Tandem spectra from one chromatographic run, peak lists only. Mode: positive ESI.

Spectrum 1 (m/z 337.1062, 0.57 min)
122.0715	5
125.0772	6
129.1050	11
131.0647	10
151.0182	7
201.1135	5
223.1182	8
259.1280	6
265.0185	5
278.9682	6
280.1504	6
288.9885	6
326.1080	7
337.1050	100

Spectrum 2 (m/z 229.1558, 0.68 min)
75.9973	10
100.0431	8
105.0259	9
114.0536	9
130.0879	12
146.9583	8
156.0281	10
159.0344	9
163.9431	10
183.1453	10
184.1308	8
188.0943	9
205.1344	8
229.1585	100

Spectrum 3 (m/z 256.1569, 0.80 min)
148.1143	22
164.1033	13
175.1226	46
179.1289	11
210.1021	12
210.1739	11
211.1475	17
213.9232	20
214.9822	11
219.1120	18
219.2094	14
233.0887	13
237.1191	13
256.1551	100

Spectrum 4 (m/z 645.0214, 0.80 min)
220.8562	57
381.0769	52
451.0321	46
461.4685	61
477.1716	57
488.4155	50
501.5682	76
546.4709	48
565.3110	67
579.0172	50
580.8173	100
585.0436	67
600.9910	46
629.9168	52

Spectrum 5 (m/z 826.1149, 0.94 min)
132.0832	5
188.0684	10
205.0983	18
247.9288	5
331.9527	6
386.0958	6
467.8228	6
476.9340	6
558.0653	5
583.9392	5
592.4875	7
622.0294	100
623.0284	15
641.6706	6

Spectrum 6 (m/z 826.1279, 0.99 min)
142.0684	8
188.0690	34
189.0797	13
203.0452	15
205.0955	24
206.1020	10
245.9426	8
498.1171	8
540.0092	8
619.4525	9
622.0261	100
623.0367	16
644.0264	9
769.3708	8

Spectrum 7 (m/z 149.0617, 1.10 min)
88.0131	17
102.0546	10
105.0324	6
106.9917	5
108.9946	12
131.9991	6
138.9572	6
146.0112	10
147.0320	10
149.0622	100

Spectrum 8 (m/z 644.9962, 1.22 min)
143.0043	57
310.0236	100
327.3884	64
332.2235	68
366.8621	70
368.9810	57
393.0151	57
424.4098	57
444.4900	73
453.8944	75
457.8784	55
524.8069	61
602.0309	66
644.9874	84

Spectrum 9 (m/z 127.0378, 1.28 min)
81.0343	4
84.9608	31
102.9708	7
105.0272	7
108.0464	7
109.0663	5
114.0424	5
120.9866	4
127.0391	100

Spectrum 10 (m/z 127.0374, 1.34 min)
84.9599	32
99.0427	5
102.9712	12
108.0485	5
127.0391	100

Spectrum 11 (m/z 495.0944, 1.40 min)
140.0710	8
165.0249	8
227.0237	27
229.0275	10
239.2488	10
245.0342	29
258.0706	8
316.9485	8
331.2316	9
343.0612	11
357.9982	10
361.0598	100
362.0623	19
447.2279	11

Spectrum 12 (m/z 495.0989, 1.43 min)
201.0466	7
203.0525	8
227.0272	18
235.0839	7
245.0357	37
248.7974	6
289.8993	8
329.0772	8
338.9952	7
346.1023	7
361.0597	100
362.0591	12
385.0711	8
455.2031	9

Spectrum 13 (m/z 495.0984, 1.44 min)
147.0138	16
163.1271	9
165.0265	14
168.1356	14
227.0257	26
231.0342	10
233.0565	9
245.0343	52
246.0389	13
252.9806	10
263.0411	10
315.9695	9
361.0583	100
362.0599	29

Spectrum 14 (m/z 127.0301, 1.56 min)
80.0520	10
84.0505	19
84.9609	100
99.0362	17
99.0580	7
99.0794	13
102.9708	23
120.9803	14
124.0344	8

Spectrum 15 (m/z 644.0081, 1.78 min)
114.0548	11
345.0047	11
377.8791	10
382.8615	11
409.3355	9
431.0096	10
434.4680	10
479.2105	17
519.2083	10
528.8609	12
529.5534	11
600.4866	9
602.0233	9
644.0106	100

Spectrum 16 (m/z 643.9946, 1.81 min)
187.0567	70
263.0823	98
264.9217	91
389.4594	93
406.9309	77
420.7505	74
454.9056	81
463.1289	84
472.0410	72
506.6965	100
508.7785	70
575.1058	81
596.9975	74
622.0342	86

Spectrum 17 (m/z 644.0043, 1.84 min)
140.0576	10
145.0509	6
277.0763	12
279.0588	6
320.3987	7
331.9550	8
381.4487	7
433.6802	7
445.1431	6
455.4564	7
455.8076	6
542.2664	7
558.3185	9
644.0095	100

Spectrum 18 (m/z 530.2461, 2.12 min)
129.1004	12
169.0959	15
169.1254	13
197.0105	10
224.0752	12
257.1935	10
297.0566	17
344.0203	14
402.1725	10
438.0859	11
443.9308	11
527.2184	14
527.5741	12
530.2489	100

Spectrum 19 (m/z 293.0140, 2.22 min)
113.0740	6
129.1011	5
132.0974	6
135.1224	6
207.0614	6
217.0897	8
220.0492	6
230.1605	6
241.0574	8
250.0110	7
268.9211	8
271.0925	6
283.1227	6
293.0168	100

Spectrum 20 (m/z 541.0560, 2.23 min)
156.0114	64
193.9172	4
250.0737	4
270.9862	4
271.0310	100
272.0361	17
273.0340	10
274.0316	4
293.0182	5
321.0296	4
419.9878	4
420.6863	4
518.7850	4
533.2887	5

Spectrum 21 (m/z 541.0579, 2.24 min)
156.0103	34
182.0853	12
251.1045	8
271.0314	100
308.1070	8
358.0507	10
385.1523	9
415.7836	12
433.0599	10
443.9399	9
448.8142	9
466.8810	9
509.6028	9
538.2683	9

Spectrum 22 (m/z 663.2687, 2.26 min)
116.0659	4
155.0809	6
234.1107	4
328.1559	4
332.8612	4
341.8911	4
343.1296	100
344.1357	16
345.1317	9
558.0077	6
578.3614	4
622.0198	12
660.3689	5
661.3826	5

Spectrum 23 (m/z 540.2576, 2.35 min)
136.0800	13
250.7208	8
300.1156	18
335.0722	11
369.1161	8
428.0283	13
450.2247	16
474.0498	9
474.5349	9
476.2501	9
491.5752	9
498.2501	29
521.2287	9
540.2595	100

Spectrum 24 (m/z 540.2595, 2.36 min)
132.0861	7
184.0069	7
200.0636	8
243.1264	7
245.1096	9
256.0953	11
280.0673	8
293.9771	9
331.0973	7
400.2608	7
402.0240	8
434.1969	11
450.2332	11
540.2581	100

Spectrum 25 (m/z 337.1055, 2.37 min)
86.0966	5
103.0426	3
143.1180	11
149.1080	3
159.1015	3
166.0861	9
168.0720	3
171.1130	5
205.9751	3
307.9796	3
319.1075	3
321.1281	3
335.2236	3
337.1026	100

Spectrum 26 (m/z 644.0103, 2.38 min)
131.0831	9
304.0603	11
335.0852	13
337.1152	9
360.0236	12
372.8987	10
419.5005	9
458.1259	9
460.0186	9
484.1518	9
487.6758	11
594.2489	9
600.0872	10
644.0104	100

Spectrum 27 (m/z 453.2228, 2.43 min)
85.0287	15
110.0707	15
120.0798	9
121.0873	9
126.0247	9
140.0683	10
144.1067	7
187.0621	9
197.1060	13
213.1192	8
241.0909	7
260.0441	8
328.2125	20
453.2237	100

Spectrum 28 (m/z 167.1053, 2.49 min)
84.9604	63
86.9495	8
102.9716	20
120.0841	9
121.0994	7
125.9877	23
149.0225	11
162.0083	47
167.1043	100

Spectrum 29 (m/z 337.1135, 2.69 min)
128.0714	87
132.0536	32
204.1225	53
205.1051	100
206.1052	25
215.1144	22
223.0690	28
245.7760	23
254.1443	30
268.0717	23
280.0873	23
317.1498	70
333.0963	32
335.1377	27

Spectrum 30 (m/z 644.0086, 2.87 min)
84.0831	10
163.1203	10
319.1275	9
358.1804	9
414.1232	9
436.6865	10
444.9095	10
450.9278	10
460.3029	10
485.6709	11
585.6018	10
591.8242	10
595.1946	10
644.0148	100

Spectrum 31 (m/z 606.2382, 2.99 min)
126.0546	14
128.0660	8
194.0975	9
203.1060	9
251.1432	9
321.2001	12
405.1960	10
452.0065	10
466.2633	26
467.2634	13
526.2894	27
598.1943	9
602.7994	11
606.2363	100

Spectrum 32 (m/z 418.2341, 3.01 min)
116.0741	15
147.0935	10
180.1006	70
196.9768	12
207.1096	12
259.1424	13
284.0825	13
293.1475	19
294.1596	73
295.1663	11
301.1528	24
303.1695	100
304.1747	16
418.2308	67

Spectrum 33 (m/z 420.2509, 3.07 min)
124.0760	21
180.1017	70
181.1036	7
280.2064	6
289.1611	6
303.1709	100
304.1711	30
309.8885	7
331.2156	14
354.9090	7
374.1167	7
377.1147	6
418.2400	10
420.2564	6

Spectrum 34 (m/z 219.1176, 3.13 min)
144.9574	55
149.0733	93
149.1366	58
175.1075	48
177.0142	100
177.1245	50
178.1160	58
184.9550	43
195.0160	60
195.9969	60
197.0142	43
200.1914	48
203.9631	50
204.0540	50

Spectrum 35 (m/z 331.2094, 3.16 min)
120.0791	7
149.0631	6
182.0927	3
185.1010	3
186.1105	3
197.1339	3
234.9783	3
253.1944	3
264.1232	3
298.1457	3
305.1051	3
308.0085	4
329.2030	12
331.2092	100

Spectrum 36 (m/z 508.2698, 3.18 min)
188.0726	6
204.9796	4
229.1405	8
229.1610	7
232.1000	9
233.1065	4
246.1154	5
401.7857	5
427.5218	5
448.2406	14
449.2551	5
467.6721	4
505.2982	6
508.2722	100

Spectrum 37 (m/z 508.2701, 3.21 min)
166.1556	7
219.0620	9
232.0986	26
234.0989	6
373.6988	6
392.2170	6
424.1895	6
440.2519	6
448.2553	7
449.2559	6
458.1370	7
505.3017	6
505.7731	6
508.2696	100

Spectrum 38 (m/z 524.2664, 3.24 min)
257.1298	4
259.1707	3
270.1108	4
412.3180	4
449.2216	3
463.2478	3
464.2453	14
465.2332	6
480.2710	3
482.2656	8
483.2444	4
484.2653	3
508.3347	3
524.2628	100

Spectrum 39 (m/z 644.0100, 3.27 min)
180.1013	13
219.1235	9
278.0021	12
360.1357	10
389.7426	10
398.1591	13
405.6800	9
437.4807	9
443.0873	9
468.4786	10
488.0147	10
544.0519	10
598.3632	10
644.0074	100

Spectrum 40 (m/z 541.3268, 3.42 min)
160.1095	9
177.0794	8
190.8792	9
265.1384	10
341.1715	9
376.2298	13
468.7437	12
480.2755	100
481.2906	21
482.2773	11
483.2485	9
524.3198	8
538.3196	18
541.3275	77

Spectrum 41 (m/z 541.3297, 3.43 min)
185.0758	5
192.1596	5
270.1477	7
271.1491	6
281.1297	5
303.1352	6
334.1830	6
415.8362	5
420.2496	6
480.2801	58
481.2751	19
539.2729	7
539.3420	7
541.3303	100

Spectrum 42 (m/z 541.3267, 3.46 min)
135.0823	3
160.0776	5
166.0860	3
175.1147	3
240.1385	3
405.2385	3
410.2566	3
416.3979	3
480.2743	77
481.2785	18
522.2472	3
538.7271	4
539.3348	6
541.3272	100

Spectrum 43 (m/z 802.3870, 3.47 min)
159.0967	11
229.1175	36
246.1461	12
256.1487	29
274.1190	22
275.1261	11
284.1479	27
412.1945	24
414.2054	13
512.2410	11
529.2752	51
530.2876	14
651.2245	10
802.3795	100

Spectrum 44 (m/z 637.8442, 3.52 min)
144.0770	19
180.1005	14
199.1320	12
209.0958	14
226.1160	13
229.1556	100
230.1641	13
355.1748	12
436.2004	12
517.3214	13
545.2780	13
545.3063	14
546.3157	12
583.3109	32

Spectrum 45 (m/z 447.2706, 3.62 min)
132.1010	12
133.0827	15
135.1024	11
155.1018	10
179.0152	11
262.1093	10
293.2062	12
311.2417	11
322.9826	11
353.0522	11
355.0139	10
422.1177	12
445.2375	11
447.2704	100

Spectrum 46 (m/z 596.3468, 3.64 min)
165.0745	11
180.1034	9
343.1655	53
344.1702	87
345.1723	74
346.1741	9
468.2304	8
549.2938	8
549.3380	24
550.3281	8
592.3177	11
593.3247	100
594.3291	27
596.3427	43

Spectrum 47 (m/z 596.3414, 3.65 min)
84.0815	5
343.1667	35
344.1697	62
345.1734	56
346.1719	10
469.2429	6
489.3136	7
549.3349	17
550.3548	6
592.2940	6
592.3279	5
593.3220	100
594.3258	26
596.3444	46

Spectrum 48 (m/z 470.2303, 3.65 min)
135.0849	10
173.0598	8
232.0747	8
299.1461	13
322.1204	9
344.1965	11
345.1443	100
345.2134	8
346.1478	48
347.1516	10
360.3588	10
406.2034	9
467.2768	9
470.2321	23

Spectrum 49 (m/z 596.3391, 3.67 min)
343.1626	15
344.1684	31
345.1713	31
346.1741	4
472.2801	5
489.3086	8
532.3079	4
535.3214	4
549.3359	38
550.3428	9
592.3173	8
593.3256	69
594.3232	15
596.3413	100

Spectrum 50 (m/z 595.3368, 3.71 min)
164.0723	5
211.1264	5
343.1652	57
344.1692	88
345.1720	17
346.1710	6
467.2399	4
468.2434	4
549.3428	5
550.3318	5
591.3221	6
592.3213	100
593.3235	31
595.3371	53

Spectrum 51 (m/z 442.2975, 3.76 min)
95.0505	6
130.0542	5
130.0875	5
180.0458	8
213.0565	6
222.0130	6
315.1739	6
326.9925	6
346.1613	6
361.0539	7
380.4651	7
399.9698	8
440.2164	8
442.2977	100

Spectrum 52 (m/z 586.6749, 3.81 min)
117.0954	2
164.0719	5
211.1248	2
225.1391	2
325.1544	3
343.1218	4
343.1667	100
344.1729	7
392.2022	3
462.1975	3
463.2060	3
466.2346	2
467.2317	4
533.9656	2

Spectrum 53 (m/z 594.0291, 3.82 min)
133.0865	4
164.0717	7
177.1153	2
211.1235	3
224.1297	2
225.1391	2
343.1656	100
344.1673	37
345.1707	5
466.2387	3
467.2462	4
468.2439	4
591.3185	54
592.3229	19

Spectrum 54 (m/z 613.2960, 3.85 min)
84.0819	13
124.0757	11
138.0916	22
180.1025	22
304.1710	13
432.2661	10
450.2605	36
492.2790	28
493.2791	13
551.3147	11
606.2850	12
610.3284	12
611.3361	95
613.2952	100

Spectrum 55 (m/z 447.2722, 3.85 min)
86.0930	10
96.0536	10
137.1394	10
155.0233	13
166.0876	14
239.1902	10
276.1716	12
278.1219	11
287.0929	13
315.0903	11
339.1841	10
429.1391	16
437.2229	14
447.2737	100

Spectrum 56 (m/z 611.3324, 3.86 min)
135.0800	16
138.0898	24
180.1020	92
265.1192	19
303.1720	63
451.2559	16
485.2490	14
492.2743	53
493.2910	21
494.2953	15
551.3096	23
565.2723	14
609.3292	32
611.3303	100

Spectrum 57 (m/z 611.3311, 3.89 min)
138.0917	17
164.0720	11
180.1024	96
181.1042	22
254.1558	11
303.1715	69
304.1729	36
316.1312	12
450.2655	23
484.2417	34
485.2491	18
492.2743	45
609.3283	24
611.3316	100

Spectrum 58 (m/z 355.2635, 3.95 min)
123.0808	11
131.0903	11
133.1052	13
145.1029	19
159.1180	17
160.1218	13
173.1295	17
218.1118	12
262.1469	14
282.2540	11
295.1901	19
309.8910	13
337.2611	19
355.2654	100

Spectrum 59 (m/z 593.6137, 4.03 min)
89.0605	6
133.0860	10
164.0682	7
180.1046	4
210.1189	4
211.1248	6
343.1654	100
344.1696	22
438.2088	4
465.2140	5
466.2322	8
467.2329	6
590.3090	7
591.3190	44

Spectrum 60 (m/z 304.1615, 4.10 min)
124.0773	16
125.0776	12
148.0770	100
149.0760	19
150.0977	11
166.0845	37
167.0836	8
180.1032	22
267.1564	7
273.1141	7
273.1618	42
274.1636	31
291.1687	34
295.1517	14

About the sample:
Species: Homo sapiens
Instrument: impact
Study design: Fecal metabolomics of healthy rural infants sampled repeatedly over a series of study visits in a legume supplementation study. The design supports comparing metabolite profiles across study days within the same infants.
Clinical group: healthy
Extract: ethanol-water (9:1)
Time: day 6
Material: feces
Method: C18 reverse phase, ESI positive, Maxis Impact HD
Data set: Malawi Legume Study
MassIVE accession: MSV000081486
